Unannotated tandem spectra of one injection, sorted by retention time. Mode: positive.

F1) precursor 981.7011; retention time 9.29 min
981.7042   61.28; 894.6204   31.32; 893.6096   45.95; 854.5743   45.34; 853.5912   67.53; 835.5743   52.93; 765.4893   44.31; 742.4958   29.49; 741.4921   100.00; 725.4951   22.80; 723.4841   40.82; 701.4572   62.30; 685.4688   23.33; 541.3521   21.94

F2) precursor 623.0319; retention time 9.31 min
623.0320   89.72; 620.7087   11.36; 558.0183   23.64; 541.0085   12.21; 540.0063   100.00; 477.9906   38.35; 475.9922   20.29; 455.9854   18.85; 413.9785   14.69; 393.9725   28.15; 351.9591   9.27; 331.9527   14.18; 289.9422   8.79; 268.2995   9.61

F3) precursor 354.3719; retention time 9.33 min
354.3764   100.00; 352.3540   3.08

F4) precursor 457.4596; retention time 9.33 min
403.4365   3.42; 319.3378   3.42; 302.3372   3.28; 301.3299   22.49; 300.3257   100.00; 282.3154   7.61; 137.1363   4.07; 111.1232   3.46; 109.1040   12.83; 97.1051   4.47; 95.0899   17.86

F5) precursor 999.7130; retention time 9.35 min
999.7139   77.69; 912.6255   52.20; 911.6247   100.00; 893.6141   26.59; 824.5415   25.15; 823.5302   26.71; 781.4923   46.19; 629.3712   35.67; 493.2789   25.46; 433.2542   25.59; 353.1531   27.44; 335.2172   31.20; 321.1650   32.20; 181.0470   27.17

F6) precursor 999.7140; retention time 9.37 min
999.7147   75.73; 912.6235   49.12; 911.6224   100.00; 871.5905   38.04; 783.5054   45.53; 781.4850   48.90; 757.4879   55.86; 739.4774   50.59; 717.4572   39.72; 669.4016   66.75; 629.3679   72.56; 557.3392   40.99; 445.2552   41.94; 335.2198   44.14

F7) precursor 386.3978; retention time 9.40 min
386.3941   6.68; 368.3837   13.33; 339.3780   3.12; 338.3787   6.38; 301.3300   16.16; 300.3255   100.00; 296.3304   3.11; 285.3340   8.46; 284.3288   89.40; 283.3196   9.99; 282.3159   70.56

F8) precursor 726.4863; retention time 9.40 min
649.4120   11.50; 648.4280   60.79; 647.4200   100.00; 647.3246   6.16; 607.3521   5.71; 592.3682   10.47; 591.3576   59.23; 591.3076   7.07; 536.3052   6.95; 536.2548   4.97; 535.2974   22.96; 479.2269   8.03; 282.2790   6.62; 195.1404   5.67

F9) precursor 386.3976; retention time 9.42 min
386.3919   4.81; 369.3841   4.82; 368.3883   19.40; 301.3299   14.31; 300.3256   89.26; 296.3255   3.46; 285.3319   15.42; 284.3308   100.00; 283.3168   15.78; 282.3135   83.84; 280.2930   3.07

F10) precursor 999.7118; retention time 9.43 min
999.7124   53.86; 997.6911   26.15; 911.6146   23.08; 909.6081   30.40; 872.5948   34.79; 871.5876   61.96; 743.4741   31.52; 741.4512   31.15; 725.5049   18.36; 687.4703   18.08; 630.3750   33.20; 629.3653   100.00; 589.3339   50.44; 335.2157   17.32

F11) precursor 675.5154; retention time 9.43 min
657.5052   18.95; 546.3835   33.11; 545.3801   100.00; 433.2926   43.65; 420.2833   26.86; 361.2686   19.26; 335.1764   26.29; 319.2236   15.75; 267.1195   36.62; 223.1306   64.99; 211.0579   34.94; 207.0974   19.26; 184.0740   71.88; 139.0357   23.10

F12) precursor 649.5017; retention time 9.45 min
647.4466   4.29; 632.5156   4.06; 607.3860   5.17; 606.3683   4.80; 521.3666   5.31; 520.3652   37.16; 519.3636   100.00; 495.2681   5.96; 493.2514   3.97; 335.1540   5.03; 263.1246   24.33; 208.1028   4.71; 207.0999   16.66; 181.0825   4.29

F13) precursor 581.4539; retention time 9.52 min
579.6221   54.86; 578.6242   100.00; 562.6263   9.09; 324.3662   13.00; 303.2303   28.10; 302.2149   11.40; 301.3324   7.94; 301.2122   61.35; 297.3297   8.90; 296.3281   21.57; 283.2737   7.81; 281.2916   7.43; 268.3003   12.94; 245.2220   11.40

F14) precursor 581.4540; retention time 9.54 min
579.6260   65.62; 578.6225   100.00; 578.5439   10.71; 324.3667   14.50; 303.2295   18.47; 301.2131   44.78; 300.3240   9.08; 299.3088   8.69; 295.2976   9.00; 282.3146   10.24; 268.2986   10.47; 262.2494   9.23; 239.2363   9.85; 109.1027   12.02

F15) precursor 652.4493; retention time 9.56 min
609.3907   3.04; 608.3896   10.36; 607.3914   39.58; 553.3271   3.90; 552.3309   20.23; 551.3276   60.06; 497.2750   6.43; 496.2679   39.97; 495.2651   100.00; 440.2113   13.04; 439.2019   57.86; 383.1376   15.11; 327.0720   3.59

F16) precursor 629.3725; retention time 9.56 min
629.3748   100.00; 627.5185   2.41; 627.4612   2.62; 627.4308   2.54; 588.2381   2.78; 492.4621   3.19; 491.4365   4.99; 486.3767   2.37; 327.0896   2.78; 264.2640   2.21; 253.0903   2.82; 215.1485   2.29; 163.1491   2.33; 123.0797   3.56

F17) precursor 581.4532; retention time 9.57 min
579.6273   60.60; 578.6244   100.00; 562.6226   14.39; 352.3889   11.22; 324.3591   12.28; 303.2291   12.87; 302.2184   14.20; 301.2113   19.67; 300.3227   16.10; 284.3242   8.45; 282.2775   16.04; 279.2358   8.12; 269.2989   9.83; 268.3031   9.44

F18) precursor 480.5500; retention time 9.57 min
480.5492   100.00; 356.3842   2.91; 328.3567   15.44; 312.3675   1.27; 310.3477   2.97; 284.3380   1.70; 256.2965   2.65; 244.2666   1.25; 228.2684   2.46; 226.2143   1.99; 217.0876   1.61; 167.0671   1.34; 124.0915   1.23; 123.0469   1.31

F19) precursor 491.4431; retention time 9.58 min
491.4420   100.00; 489.4227   14.82; 489.3022   3.97; 471.3937   3.41; 453.7766   3.19; 447.3362   3.86; 398.3893   3.63; 355.4118   3.47; 335.1566   3.75; 317.2400   3.02; 219.8784   3.08; 172.1680   3.80; 161.1005   3.19; 136.1220   4.31

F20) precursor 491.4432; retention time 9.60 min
491.4408   100.00; 489.4269   25.32; 489.2652   4.43; 488.2976   5.85; 426.8047   6.02; 384.1918   4.43; 340.4215   5.10; 316.7921   4.76; 307.1869   4.76; 194.1924   4.93; 190.1044   6.77; 142.0728   4.60; 136.1240   7.18; 102.1163   6.18

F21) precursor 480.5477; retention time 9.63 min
480.5508   100.00; 356.3795   2.15; 329.3600   1.55; 328.3544   11.06; 284.3312   2.95; 257.3026   1.73; 256.2895   2.15; 254.2973   1.67; 253.0513   1.65; 244.2629   2.17; 228.2634   1.82; 226.2146   2.01; 112.1217   1.80; 98.9856   1.46

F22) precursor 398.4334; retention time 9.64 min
398.4362   5.06; 396.4561   100.00; 396.4165   57.18; 380.4350   4.68; 340.3875   6.11; 336.3535   3.82; 328.3524   7.78; 311.3525   16.56; 310.3497   20.72; 300.3313   7.87; 282.3187   19.47; 175.1124   3.92; 144.1762   6.63; 109.1086   3.72

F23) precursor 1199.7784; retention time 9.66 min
1199.7781   100.00; 1197.7291   4.29; 842.4137   4.25; 786.3564   4.25; 732.4142   9.19; 731.4147   7.18; 731.3085   5.01; 730.2986   5.89; 729.2827   5.37; 676.3584   4.70; 675.3466   7.28; 619.2901   6.11; 563.2350   5.57; 219.1734   7.29

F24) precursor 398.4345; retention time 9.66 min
398.4339   9.56; 396.4572   100.00; 340.3956   7.26; 329.3593   15.01; 328.3565   20.84; 323.3224   8.89; 312.3623   9.08; 310.3502   43.87; 300.3301   15.87; 282.3145   20.56; 244.2645   24.48; 229.2739   9.18; 161.8880   8.03; 135.1088   6.69

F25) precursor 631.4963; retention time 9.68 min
588.4426   4.90; 587.4407   17.96; 586.4368   37.01; 532.3793   4.02; 531.3791   31.49; 530.3741   75.00; 476.3173   3.45; 475.3165   32.45; 474.3125   100.00; 419.2545   4.80; 418.2490   23.06; 362.1857   6.23

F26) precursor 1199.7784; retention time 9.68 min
1199.7769   100.00; 1197.7732   13.81; 1197.7100   7.70; 787.4644   8.17; 786.3607   6.82; 785.3368   8.01; 731.4247   13.57; 731.3123   9.20; 729.2808   11.51; 564.2346   8.41; 563.2227   12.22; 536.6194   8.97; 220.1757   10.00; 219.1727   17.77

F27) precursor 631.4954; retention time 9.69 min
588.4446   3.11; 587.4416   13.82; 586.4366   31.64; 531.3760   20.35; 530.3741   53.27; 476.3171   5.62; 475.3157   31.13; 474.3112   100.00; 419.2560   5.32; 418.2504   25.95; 362.1882   3.37

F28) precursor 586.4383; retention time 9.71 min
586.4470   5.54; 583.6470   5.48; 558.0106   8.22; 531.3837   5.72; 530.3735   25.20; 475.3177   25.02; 474.3125   100.00; 428.2490   4.71; 419.2558   9.89; 418.2510   37.04; 363.1940   6.02; 362.1913   11.44; 286.1557   4.82; 107.0838   5.96

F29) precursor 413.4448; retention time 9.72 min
410.4701   4.14; 410.4095   3.62; 395.4408   30.27; 394.4388   65.97; 369.3892   30.86; 368.3873   100.00; 354.4076   4.40; 352.3917   8.11; 314.3015   4.92

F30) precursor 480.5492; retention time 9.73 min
480.5493   100.00; 437.2449   1.69; 356.3957   3.44; 329.3550   2.94; 328.3531   10.41; 310.3550   1.82; 285.3277   1.85; 284.3259   2.39; 256.2996   2.29; 244.2654   3.93; 229.2684   2.24; 228.2603   2.68; 133.1012   1.72; 123.1194   1.72

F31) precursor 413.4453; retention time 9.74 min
413.4503   8.22; 395.4450   37.96; 395.4043   3.35; 394.4374   72.17; 394.3888   3.82; 370.3958   5.60; 369.3890   27.49; 368.3855   100.00; 354.3989   6.12; 353.4021   9.42; 326.3105   3.20; 119.0503   3.98; 111.1241   3.82; 95.0866   4.50

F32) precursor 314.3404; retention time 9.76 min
314.3392   23.39; 312.3513   11.82; 284.3159   5.36; 283.3152   25.93; 282.3113   100.00; 269.2556   3.86; 268.2979   15.86; 254.2834   9.70; 227.2700   6.27; 226.2520   11.88; 224.1683   3.80; 215.1119   3.98; 170.1363   3.56; 128.1436   5.36

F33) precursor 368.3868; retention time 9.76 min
368.3872   100.00; 366.4080   1.61; 366.3690   1.30; 350.3821   1.18; 297.0774   1.01; 268.2617   1.02; 240.2290   0.70; 209.0651   0.77; 176.9868   0.97; 172.1585   0.86; 144.1394   0.73; 113.0959   0.74; 100.0791   0.86

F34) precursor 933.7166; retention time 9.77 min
933.7134   94.43; 916.7056   35.52; 915.7140   34.99; 846.6327   60.74; 845.6214   100.00; 793.5981   25.07; 765.5934   23.78; 764.5876   36.60; 693.4987   25.15; 653.4733   30.79; 621.4801   28.20; 485.3665   27.51; 335.2165   49.17; 317.2108   26.37

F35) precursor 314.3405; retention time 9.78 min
314.3395   7.55; 283.3162   25.15; 282.3137   100.00; 280.2966   3.63; 268.2979   5.74; 244.2695   7.25; 240.2543   3.53; 226.2550   11.05; 212.2311   3.82; 184.2090   5.70; 100.1131   3.43

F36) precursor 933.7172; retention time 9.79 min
933.7189   72.27; 917.7156   24.67; 916.7032   23.79; 915.7059   46.48; 847.6418   20.52; 846.6314   43.43; 845.6285   100.00; 793.6008   18.64; 764.5914   18.23; 680.4977   17.26; 653.4719   15.05; 485.3578   29.03; 335.2178   24.49; 317.2072   16.10

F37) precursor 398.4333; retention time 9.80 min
398.4335   14.21; 396.4523   100.00; 396.3805   7.28; 340.3545   9.62; 328.3539   20.19; 311.3425   13.17; 310.3444   79.05; 284.3238   6.59; 284.2957   14.56; 283.3179   7.71; 282.3133   15.16; 254.2849   6.76; 245.2626   7.19; 244.2636   22.79

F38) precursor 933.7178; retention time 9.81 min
933.7170   73.05; 916.7045   23.97; 915.7048   27.25; 847.6423   12.56; 846.6289   39.09; 845.6273   100.00; 793.5851   13.37; 764.5839   12.04; 680.4978   16.28; 653.4799   16.53; 485.3567   20.90; 335.2163   33.50; 317.2098   11.77; 247.1309   12.32

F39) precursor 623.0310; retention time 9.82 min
623.0316   93.28; 620.6950   13.24; 558.0143   27.02; 540.0065   100.00; 478.9809   9.62; 477.9899   40.86; 475.9940   16.86; 455.9846   20.20; 415.9707   18.25; 413.9797   15.01; 393.9736   11.31; 331.9540   14.09; 300.3298   15.17; 289.9427   12.82

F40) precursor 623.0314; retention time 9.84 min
623.0253   80.51; 620.7084   19.17; 558.0182   33.05; 541.0068   16.34; 540.0065   100.00; 477.9852   46.69; 475.9915   20.48; 455.9886   20.79; 413.9767   17.44; 393.9693   28.84; 351.9549   11.98; 331.9533   15.14; 300.3253   17.10; 289.9445   10.81

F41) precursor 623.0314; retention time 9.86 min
623.0318   80.85; 621.4169   8.16; 620.7012   15.55; 558.0210   40.54; 541.0073   10.96; 540.0041   100.00; 477.9893   32.02; 475.9938   16.65; 455.9870   27.74; 413.9777   12.10; 393.9718   22.18; 351.9647   8.24; 301.3286   8.92; 300.3246   18.99

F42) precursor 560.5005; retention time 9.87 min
560.5005   100.00; 515.3987   1.69; 482.1353   1.64; 413.4940   1.69; 331.8380   1.69; 312.3224   1.42; 301.1878   1.59; 296.3372   2.36; 292.2704   1.97; 284.3204   1.79; 281.2068   1.67; 219.1721   2.21; 127.0566   2.06; 109.0696   1.67

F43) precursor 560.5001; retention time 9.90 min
560.5048   100.00; 340.3901   4.86; 338.3899   3.18; 301.2059   8.94; 256.2986   4.56; 233.1106   4.02; 219.1771   4.26; 183.1015   4.02; 176.1615   3.78; 121.0340   4.92; 95.0919   4.44

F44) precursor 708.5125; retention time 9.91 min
665.4587   7.65; 664.4555   9.07; 663.4541   17.24; 608.3954   25.20; 607.3884   50.44; 553.3327   8.54; 552.3265   19.93; 551.3273   95.90; 496.2686   42.36; 495.2655   100.00; 440.2000   12.52; 439.2034   57.28; 383.1409   25.93; 377.3094   6.67

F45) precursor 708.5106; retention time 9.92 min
664.4514   7.64; 663.4527   29.44; 609.3779   9.12; 608.3918   27.39; 607.3946   39.04; 553.3333   10.93; 552.3331   48.22; 551.3270   100.00; 497.2706   7.91; 496.2697   26.15; 495.2647   91.60; 440.2146   16.59; 439.2019   66.99; 383.1378   13.18

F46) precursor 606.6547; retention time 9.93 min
606.6542   100.00; 604.6622   4.46; 590.6585   3.14; 352.3818   7.03; 338.3702   3.55; 327.2223   7.13; 324.1957   3.58; 323.3351   8.10; 323.1987   12.52; 300.3227   4.71; 296.3281   4.33; 284.3312   4.17; 267.2671   6.31; 149.1319   2.92

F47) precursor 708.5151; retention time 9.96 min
669.4081   19.18; 664.4594   12.66; 663.4730   11.51; 640.5045   15.62; 609.4011   9.39; 608.3931   23.88; 607.3946   53.91; 552.3329   55.62; 551.3271   100.00; 496.2666   27.03; 495.2655   79.00; 440.2065   19.75; 439.1991   22.53; 95.0889   9.97

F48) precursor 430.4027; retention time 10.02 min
430.4054   100.00; 383.4134   5.47; 355.3799   6.62; 354.3719   9.22; 268.2710   4.71; 233.1114   4.71; 216.1727   4.20; 151.0736   4.52; 133.1004   4.20; 114.0928   4.64; 110.1079   5.28; 107.0774   5.60; 97.0938   4.26; 95.0896   14.06

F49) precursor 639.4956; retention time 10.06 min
639.4962   100.00; 637.7101   4.19; 636.7034   3.84; 622.6382   3.05; 433.4077   3.22; 360.2603   3.49; 359.2779   3.88; 356.3944   8.21; 340.3890   3.27; 337.2725   29.32; 303.2232   15.15; 283.2635   3.71; 229.0642   3.62; 109.1052   6.71

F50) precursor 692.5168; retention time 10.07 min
690.5170   8.12; 689.5161   7.76; 649.4639   9.11; 649.4327   8.03; 648.4465   9.83; 647.4563   53.66; 593.3707   10.37; 592.3975   38.87; 591.3980   71.48; 537.3185   16.05; 536.3348   33.64; 535.3322   100.00; 481.2447   9.92; 479.2666   24.89

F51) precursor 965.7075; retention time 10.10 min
965.7048   100.00; 963.7056   23.49; 877.6228   27.54; 875.6144   22.34; 838.5829   52.98; 837.5809   73.49; 836.6078   21.84; 835.5823   32.98; 789.5244   20.89; 765.5464   22.16; 710.4694   27.59; 709.4698   50.44; 653.4763   25.71; 335.2167   39.75

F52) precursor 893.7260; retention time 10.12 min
893.7246   100.00; 875.6848   9.61; 845.6730   7.88; 638.4639   11.69; 637.4858   19.48; 614.4961   7.97; 613.4821   34.20; 597.4850   12.65; 319.2217   23.21; 313.2807   6.75; 301.2096   11.69; 263.2370   10.47; 239.2417   7.10; 137.1354   9.70

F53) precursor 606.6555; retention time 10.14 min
606.6522   100.00; 604.6309   2.72; 604.5165   6.59; 603.4507   2.96; 370.3591   2.93; 353.3922   3.91; 352.3910   11.26; 340.3915   2.58; 328.3551   2.93; 323.3279   4.88; 296.3253   4.22; 282.3197   4.25; 267.2679   3.70; 123.0818   3.10

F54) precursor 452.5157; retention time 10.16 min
452.5170   100.00; 384.4130   2.30; 357.3869   2.57; 356.3882   5.84; 301.3353   3.39; 300.3238   43.92; 284.3291   3.04; 282.3194   4.98; 257.3097   2.45; 174.1073   2.41; 156.1444   2.45; 134.9971   2.38; 123.1271   2.84; 109.1069   2.45

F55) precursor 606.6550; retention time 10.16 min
606.6537   100.00; 604.6659   6.40; 604.4139   2.99; 590.6516   2.45; 352.3890   5.47; 338.3724   2.39; 328.3543   2.93; 324.3340   2.84; 323.3263   8.06; 310.2971   2.69; 300.2957   2.36; 296.3271   4.77; 284.2916   4.77; 267.2707   6.01

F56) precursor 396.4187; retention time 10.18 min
396.4199   100.00; 394.4122   4.71; 394.3373   2.75; 379.4057   5.12; 378.4074   2.66; 338.1720   2.71; 323.1727   2.75; 312.3291   3.91; 310.3446   3.08; 298.3145   3.04; 284.2910   6.33; 244.2584   2.75; 187.1455   2.79; 130.1235   3.04

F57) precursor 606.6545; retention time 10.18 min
606.6521   100.00; 604.6404   2.89; 604.5242   3.21; 352.3954   3.02; 341.3940   2.50; 340.3927   4.11; 323.3282   4.75; 310.3151   2.31; 300.3286   2.41; 296.3350   10.24; 267.2698   3.21; 135.1223   2.57; 117.0768   2.41; 98.1024   2.54

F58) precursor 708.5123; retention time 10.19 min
665.4600   4.71; 664.4566   21.68; 663.4545   45.85; 609.3993   7.79; 608.3949   31.67; 607.3907   74.66; 553.3347   6.65; 552.3319   34.89; 551.3282   96.53; 497.2714   5.70; 496.2687   31.13; 495.2656   100.00; 440.2045   4.90; 439.2042   20.00

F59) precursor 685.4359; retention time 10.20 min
685.4365   100.00

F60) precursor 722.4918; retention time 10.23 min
686.4398   4.98; 685.4355   100.00; 664.4579   10.93; 663.4521   27.86; 609.3961   5.51; 608.3938   22.78; 607.3903   57.13; 553.3337   4.81; 552.3309   24.94; 551.3281   70.51; 497.2726   4.36; 496.2675   21.04; 495.2644   74.95; 439.2022   13.83

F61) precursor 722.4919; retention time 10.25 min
686.4366   5.64; 685.4349   100.00; 664.4573   12.48; 663.4512   26.07; 609.3974   4.97; 608.3952   22.61; 607.3909   60.55; 553.3345   5.24; 552.3317   29.98; 551.3271   81.59; 497.2718   4.65; 496.2689   21.84; 495.2641   82.57; 439.2003   13.70

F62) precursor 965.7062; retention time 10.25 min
965.7120   42.16; 947.6957   24.26; 878.6227   57.13; 877.6149   100.00; 860.6126   21.35; 859.6113   30.10; 789.5308   29.44; 766.5324   23.12; 765.5277   33.89; 764.5878   24.99; 748.5255   31.15; 726.5013   21.26; 725.4935   48.19; 335.2182   30.30

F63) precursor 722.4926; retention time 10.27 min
686.4381   5.56; 685.4365   100.00; 664.4573   9.52; 663.4524   21.81; 609.3954   4.74; 608.3960   16.93; 607.3912   41.58; 553.3308   3.97; 552.3326   20.63; 551.3289   61.91; 497.2725   3.22; 496.2697   17.81; 495.2661   59.72; 439.2021   14.18

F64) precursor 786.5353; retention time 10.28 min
664.4470   3.74; 663.4466   6.72; 608.3982   5.36; 607.3884   13.92; 552.3270   6.76; 551.3261   14.34; 495.2671   11.04; 184.0748   7.92; 125.0870   10.72; 124.0889   100.00; 123.0943   7.71

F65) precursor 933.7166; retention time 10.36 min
933.7260   10.93; 807.5929   16.65; 806.6006   63.43; 805.5957   100.00; 804.6082   5.14; 711.4822   6.72; 622.4951   5.58; 621.4821   8.65; 599.5085   7.80; 597.3702   7.71; 526.3573   13.50; 525.3583   17.32; 335.2092   5.81; 207.0960   10.37

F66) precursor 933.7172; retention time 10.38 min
933.7145   10.05; 808.6130   4.68; 807.6021   12.43; 806.5962   50.78; 805.5942   100.00; 804.5938   8.35; 735.5391   3.64; 653.4468   4.46; 621.4865   4.83; 599.5022   5.46; 597.3668   4.80; 526.3628   5.87; 525.3541   19.06; 207.1006   9.25

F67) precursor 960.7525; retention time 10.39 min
837.5858   54.93; 819.5754   31.45; 749.4846   17.97; 725.4914   100.00; 709.4720   28.22; 708.4868   32.50; 707.4758   18.10; 685.4728   21.37; 525.3515   35.40; 503.3698   18.71; 445.2603   17.54; 337.2725   25.83; 335.2188   22.85; 261.2190   28.34

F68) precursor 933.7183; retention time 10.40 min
933.7195   14.55; 808.5995   3.93; 807.6027   13.46; 806.5991   50.93; 805.5945   100.00; 711.4593   3.54; 707.4901   3.38; 654.4538   3.53; 653.4562   3.42; 621.4823   5.17; 597.3832   4.81; 526.3541   4.15; 525.3543   14.77; 207.0963   10.46

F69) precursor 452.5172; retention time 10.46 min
452.5154   100.00; 450.5275   2.64; 326.3456   2.69; 300.3253   29.52; 298.3499   2.74; 284.3343   9.03; 282.3112   7.54; 228.2727   6.77; 203.0821   2.98; 200.2416   5.43; 198.2267   2.98; 187.0318   3.36; 135.1043   2.74; 95.0865   2.88

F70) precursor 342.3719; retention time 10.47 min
340.3923   100.00; 340.3574   6.90; 310.3492   3.71; 282.3134   7.14; 273.2926   6.62; 272.2918   19.93; 256.2985   5.26; 255.2845   10.13; 254.2845   22.33; 216.2316   3.19; 114.1291   5.22

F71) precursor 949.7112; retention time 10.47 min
949.7137   79.83; 932.7032   17.55; 931.7017   28.91; 863.6310   11.02; 862.6260   57.96; 861.6226   100.00; 833.6198   11.40; 797.5969   9.14; 696.4893   16.88; 669.4666   11.48; 653.4705   10.10; 637.4827   15.12; 335.2182   15.77; 319.2238   10.57

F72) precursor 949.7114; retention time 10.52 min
949.7083   100.00; 932.7033   24.68; 931.6960   35.28; 862.6252   40.62; 861.6216   68.26; 837.6214   26.05; 821.6183   29.27; 820.6192   57.71; 819.6139   18.77; 780.5828   17.96; 709.5002   20.48; 696.4965   22.46; 653.4727   17.69; 637.4780   21.39

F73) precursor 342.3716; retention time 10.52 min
342.3705   8.51; 340.3925   100.00; 340.3495   3.59; 310.3454   7.18; 282.3083   4.25; 273.3021   5.06; 272.2954   31.49; 256.2968   7.32; 255.2840   7.12; 254.2833   61.62; 240.2702   6.24; 212.2376   3.94; 154.1567   3.07

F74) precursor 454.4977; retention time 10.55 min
454.4926   5.55; 452.5188   100.00; 356.3839   3.26; 340.4049   3.36; 338.3745   5.65; 301.3277   14.88; 300.3257   59.28; 296.2943   6.06; 295.2948   6.11; 284.3323   6.93; 283.3181   6.42; 282.3109   16.25; 199.2344   3.46; 109.0276   3.41

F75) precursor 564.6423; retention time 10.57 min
564.6426   100.00; 562.6193   1.47; 340.3934   0.67; 312.3610   0.93; 284.3268   0.92; 282.2804   0.85; 236.2354   0.66; 226.2149   1.46; 208.2056   10.58; 196.2054   1.42

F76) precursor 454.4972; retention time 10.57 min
454.4954   10.74; 452.5150   100.00; 365.2935   3.96; 336.3677   4.66; 308.3234   3.72; 301.3304   11.80; 300.3239   49.83; 284.3296   11.87; 283.3262   6.67; 282.3111   24.27; 243.2452   5.43; 200.2084   3.66; 187.0433   5.19; 100.1151   4.96

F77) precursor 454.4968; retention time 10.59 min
454.4967   10.24; 452.5186   100.00; 452.4843   51.32; 434.4645   5.97; 410.4773   7.73; 326.3456   5.91; 301.3336   19.97; 300.3256   60.45; 284.3326   10.36; 283.3132   7.04; 282.3138   36.06; 200.2354   8.42; 200.1995   27.20; 116.1131   5.97

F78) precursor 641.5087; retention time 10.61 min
641.5164   100.00; 594.4710   7.04; 515.4496   5.67; 340.2817   6.07; 339.2858   10.61; 337.2667   5.75; 333.1971   5.02; 310.3196   5.75; 267.2705   5.02; 216.0483   5.02; 193.0829   5.75; 151.1425   4.78; 149.1366   6.48; 95.0913   6.15

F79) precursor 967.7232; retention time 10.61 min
967.7294   48.54; 949.7122   21.47; 881.6433   28.39; 880.6382   69.63; 879.6370   100.00; 777.5639   17.98; 753.5299   21.84; 726.5022   25.61; 725.4988   50.15; 713.5064   16.59; 653.4734   16.66; 624.4000   24.60; 335.2195   26.42; 247.1315   16.66

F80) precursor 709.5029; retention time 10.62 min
664.4576   7.17; 663.4514   18.91; 643.5170   16.89; 642.5195   34.08; 641.5087   100.00; 609.4003   5.65; 608.3931   24.55; 607.3857   30.35; 552.3230   12.78; 551.3298   53.03; 496.2666   18.82; 495.2630   55.81; 440.2016   7.13; 439.2043   8.41

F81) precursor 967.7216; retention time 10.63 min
967.7227   49.98; 950.7239   18.48; 949.7205   24.83; 880.6370   57.96; 879.6321   100.00; 861.6273   19.29; 726.5016   21.19; 725.4976   39.79; 708.4888   28.10; 707.4899   21.19; 624.3978   20.62; 485.3606   27.86; 335.2170   25.90; 181.0479   20.50

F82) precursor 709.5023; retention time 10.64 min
665.4543   10.38; 664.4523   13.34; 663.4478   40.94; 643.5123   12.05; 642.5114   42.24; 641.5105   59.81; 608.3877   27.54; 607.3919   100.00; 552.3273   28.05; 551.3272   88.67; 496.2726   27.91; 495.2621   81.88; 440.2106   8.25; 439.2074   15.54

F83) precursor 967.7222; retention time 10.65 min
967.7243   86.28; 949.7165   24.77; 881.6365   24.83; 880.6375   65.58; 879.6337   100.00; 766.6053   28.42; 726.5002   24.35; 725.4949   48.66; 707.4872   31.18; 600.3983   26.42; 573.3758   29.69; 560.3658   27.91; 485.3577   35.60; 335.2172   33.57

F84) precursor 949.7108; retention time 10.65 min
949.7150   39.77; 947.6908   20.28; 861.6245   12.60; 860.6010   13.43; 859.5931   15.56; 823.6056   18.03; 822.5892   76.71; 821.5961   100.00; 820.5916   21.75; 819.5854   26.64; 817.5938   12.93; 667.4449   16.71; 525.3568   13.70; 317.2036   16.00

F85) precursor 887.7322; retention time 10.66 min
887.7287   100.00; 869.7135   39.62; 716.5993   28.10; 715.5872   51.95; 645.5028   35.60; 573.4843   41.26; 533.3734   36.82; 462.3673   44.90; 461.3558   71.97; 449.2827   42.77; 436.2786   32.06; 377.2625   32.45; 253.0652   31.96; 240.0605   25.27

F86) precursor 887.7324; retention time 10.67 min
887.7325   73.14; 869.7056   25.71; 745.5949   24.12; 715.5747   38.23; 645.5144   32.89; 573.4746   43.16; 462.3541   31.96; 461.3553   100.00; 450.2901   37.82; 449.2858   57.08; 436.2799   30.54; 377.2660   51.90; 240.0620   40.72; 181.0421   27.37

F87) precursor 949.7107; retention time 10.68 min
949.7078   45.21; 947.7039   14.99; 929.6819   11.93; 860.6075   25.46; 859.6093   36.28; 823.5999   20.19; 822.5947   33.67; 821.5937   100.00; 820.6274   12.12; 820.5706   14.93; 819.5708   24.66; 653.4824   11.57; 335.2160   11.87; 317.2099   22.03

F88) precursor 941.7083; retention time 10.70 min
941.7059   50.49; 923.6953   22.14; 854.6199   65.92; 853.6140   100.00; 836.6156   27.64; 835.5982   37.94; 766.5302   36.52; 765.5236   56.88; 701.4917   25.61; 684.5002   23.84; 683.4927   20.70; 629.4755   23.25; 541.3829   20.64; 335.2164   23.58

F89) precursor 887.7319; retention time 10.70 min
887.7330   76.07; 869.7301   26.34; 715.5901   41.80; 645.5029   33.57; 573.4854   49.34; 519.3643   28.47; 462.3654   28.30; 461.3586   100.00; 450.2909   29.91; 449.2871   78.37; 436.2799   30.98; 377.2629   44.87; 337.2357   25.68; 240.0611   31.05

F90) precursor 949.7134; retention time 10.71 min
949.7032   34.23; 947.6965   48.10; 929.6732   17.55; 860.6094   15.87; 859.6033   15.41; 823.5967   15.94; 822.5992   45.41; 821.5894   100.00; 820.5793   13.79; 819.5788   27.32; 818.6084   16.08; 639.4283   12.99; 635.4769   12.99; 317.2073   13.33

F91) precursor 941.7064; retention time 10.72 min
941.7079   25.93; 923.6965   19.43; 855.6198   25.37; 854.6209   63.23; 853.6140   100.00; 836.6091   38.60; 835.6052   52.88; 766.5313   31.93; 765.5279   63.96; 740.5871   18.90; 701.4941   35.74; 684.4902   22.63; 541.3859   21.07; 335.2181   24.84

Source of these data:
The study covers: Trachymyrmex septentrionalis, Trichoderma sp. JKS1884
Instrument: maXis
Time: day 4
Treatment: PBS control
Extract: dichloromethane:methanol 2:1
Material: fungus garden
Project: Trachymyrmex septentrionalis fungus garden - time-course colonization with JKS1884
